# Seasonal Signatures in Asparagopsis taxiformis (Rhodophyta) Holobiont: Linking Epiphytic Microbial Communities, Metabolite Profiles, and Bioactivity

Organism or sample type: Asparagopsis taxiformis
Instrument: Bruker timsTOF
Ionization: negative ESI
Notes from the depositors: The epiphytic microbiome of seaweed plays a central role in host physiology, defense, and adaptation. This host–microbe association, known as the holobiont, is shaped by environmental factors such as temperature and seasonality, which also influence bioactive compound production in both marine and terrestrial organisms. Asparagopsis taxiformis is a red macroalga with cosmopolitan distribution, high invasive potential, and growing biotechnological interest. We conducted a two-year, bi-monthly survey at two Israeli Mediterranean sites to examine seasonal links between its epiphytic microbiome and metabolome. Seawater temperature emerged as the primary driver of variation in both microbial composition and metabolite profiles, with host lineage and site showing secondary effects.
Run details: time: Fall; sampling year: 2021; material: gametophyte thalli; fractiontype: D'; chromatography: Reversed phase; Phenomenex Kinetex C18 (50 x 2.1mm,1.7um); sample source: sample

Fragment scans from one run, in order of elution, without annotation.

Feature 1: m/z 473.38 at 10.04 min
473.39 (rel. int. 999), 473.29 (rel. int. 218), 221.15 (rel. int. 88), 457.35 (rel. int. 82)

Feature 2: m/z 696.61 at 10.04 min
696.62 (rel. int. 999), 374.29 (rel. int. 584), 312.29 (rel. int. 423), 126.91 (rel. int. 415)

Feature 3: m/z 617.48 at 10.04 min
363.19 (rel. int. 999), 531.37 (rel. int. 810), 601.45 (rel. int. 570), 283.26 (rel. int. 373), 532.37 (rel. int. 359), 617.48 (rel. int. 330), 602.45 (rel. int. 301), 364.19 (rel. int. 283), 603.45 (rel. int. 201), 285.27 (rel. int. 185)

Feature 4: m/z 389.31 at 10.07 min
329.29 (rel. int. 999)

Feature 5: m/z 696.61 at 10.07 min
696.61 (rel. int. 999), 374.29 (rel. int. 738), 375.28 (rel. int. 277)

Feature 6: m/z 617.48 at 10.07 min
601.45 (rel. int. 999), 531.37 (rel. int. 959), 617.48 (rel. int. 870), 363.19 (rel. int. 584), 602.46 (rel. int. 425), 532.37 (rel. int. 418), 284.27 (rel. int. 352), 365.19 (rel. int. 305), 283.26 (rel. int. 295), 603.45 (rel. int. 266)

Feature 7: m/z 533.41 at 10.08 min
473.39 (rel. int. 999), 474.39 (rel. int. 269), 533.35 (rel. int. 70), 475.38 (rel. int. 64), 126.90 (rel. int. 48)

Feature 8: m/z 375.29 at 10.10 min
329.29 (rel. int. 999)

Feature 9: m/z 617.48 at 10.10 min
363.18 (rel. int. 999), 601.45 (rel. int. 831), 531.38 (rel. int. 814), 617.48 (rel. int. 414), 602.45 (rel. int. 387), 364.19 (rel. int. 336), 532.37 (rel. int. 306), 284.27 (rel. int. 296), 126.91 (rel. int. 269), 283.27 (rel. int. 172)

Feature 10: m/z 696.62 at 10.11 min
696.61 (rel. int. 999), 374.29 (rel. int. 500), 312.29 (rel. int. 298), 696.58 (rel. int. 263), 126.90 (rel. int. 166)

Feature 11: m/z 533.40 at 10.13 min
473.39 (rel. int. 999), 474.39 (rel. int. 251), 475.39 (rel. int. 93), 533.35 (rel. int. 77), 126.91 (rel. int. 62), 457.35 (rel. int. 45)

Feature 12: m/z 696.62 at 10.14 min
696.61 (rel. int. 999), 374.29 (rel. int. 821), 126.91 (rel. int. 217), 473.28 (rel. int. 187)

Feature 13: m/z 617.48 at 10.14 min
363.18 (rel. int. 999), 601.45 (rel. int. 739), 531.37 (rel. int. 669), 532.38 (rel. int. 576), 602.45 (rel. int. 495), 617.48 (rel. int. 327), 284.27 (rel. int. 298), 364.19 (rel. int. 295), 283.27 (rel. int. 188), 603.45 (rel. int. 125)

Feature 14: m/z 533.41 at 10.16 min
473.39 (rel. int. 999), 474.39 (rel. int. 312), 475.38 (rel. int. 112), 533.36 (rel. int. 66), 126.91 (rel. int. 44)

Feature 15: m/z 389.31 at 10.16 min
330.29 (rel. int. 999), 329.29 (rel. int. 859)

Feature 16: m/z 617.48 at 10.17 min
601.45 (rel. int. 999), 363.18 (rel. int. 714), 531.37 (rel. int. 699), 602.45 (rel. int. 493), 126.91 (rel. int. 310), 532.38 (rel. int. 293), 364.18 (rel. int. 220), 284.27 (rel. int. 143), 285.27 (rel. int. 143), 533.38 (rel. int. 130)

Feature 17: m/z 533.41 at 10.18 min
473.38 (rel. int. 999), 474.39 (rel. int. 391), 126.91 (rel. int. 105), 475.39 (rel. int. 88), 533.36 (rel. int. 60), 387.27 (rel. int. 43)

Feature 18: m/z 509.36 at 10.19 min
509.27 (rel. int. 999), 138.06 (rel. int. 867), 165.04 (rel. int. 754), 110.03 (rel. int. 698)

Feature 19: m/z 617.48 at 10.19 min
601.45 (rel. int. 999), 363.18 (rel. int. 857), 531.37 (rel. int. 779), 602.45 (rel. int. 770), 617.48 (rel. int. 345), 532.37 (rel. int. 304), 364.18 (rel. int. 269), 533.38 (rel. int. 243), 603.45 (rel. int. 243), 283.26 (rel. int. 191)

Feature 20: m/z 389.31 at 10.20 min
329.29 (rel. int. 999), 330.29 (rel. int. 365)

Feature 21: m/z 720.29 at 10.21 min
284.30 (rel. int. 999), 328.29 (rel. int. 999), 312.29 (rel. int. 939), 312.28 (rel. int. 696), 282.28 (rel. int. 555), 299.20 (rel. int. 394)

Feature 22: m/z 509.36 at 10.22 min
138.06 (rel. int. 999), 164.03 (rel. int. 359), 125.06 (rel. int. 350), 287.22 (rel. int. 316)

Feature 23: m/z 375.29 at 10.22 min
281.25 (rel. int. 999)

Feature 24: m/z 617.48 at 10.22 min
363.18 (rel. int. 999), 531.37 (rel. int. 599), 601.45 (rel. int. 492), 617.48 (rel. int. 311), 283.26 (rel. int. 301), 602.45 (rel. int. 233), 532.38 (rel. int. 214), 603.45 (rel. int. 137), 364.18 (rel. int. 133), 284.27 (rel. int. 105)

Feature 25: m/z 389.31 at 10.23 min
329.29 (rel. int. 999)

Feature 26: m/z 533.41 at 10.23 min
473.39 (rel. int. 999), 474.39 (rel. int. 581), 475.39 (rel. int. 97), 533.35 (rel. int. 85), 126.91 (rel. int. 73), 473.35 (rel. int. 40)

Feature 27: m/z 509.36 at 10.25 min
126.91 (rel. int. 999), 449.29 (rel. int. 891), 449.37 (rel. int. 702), 285.12 (rel. int. 540), 509.37 (rel. int. 513)

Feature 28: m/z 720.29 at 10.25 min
328.29 (rel. int. 999), 312.29 (rel. int. 797), 284.30 (rel. int. 523), 126.91 (rel. int. 399), 313.29 (rel. int. 399), 718.60 (rel. int. 342), 284.28 (rel. int. 300), 329.29 (rel. int. 295), 217.25 (rel. int. 254), 314.29 (rel. int. 212)

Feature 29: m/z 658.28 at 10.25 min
126.90 (rel. int. 999), 593.32 (rel. int. 916), 130.99 (rel. int. 812)

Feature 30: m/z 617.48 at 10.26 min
531.37 (rel. int. 999), 601.45 (rel. int. 880), 363.19 (rel. int. 848), 602.45 (rel. int. 534), 532.37 (rel. int. 462), 617.48 (rel. int. 370), 284.27 (rel. int. 237), 603.45 (rel. int. 225), 364.18 (rel. int. 222), 246.28 (rel. int. 190)
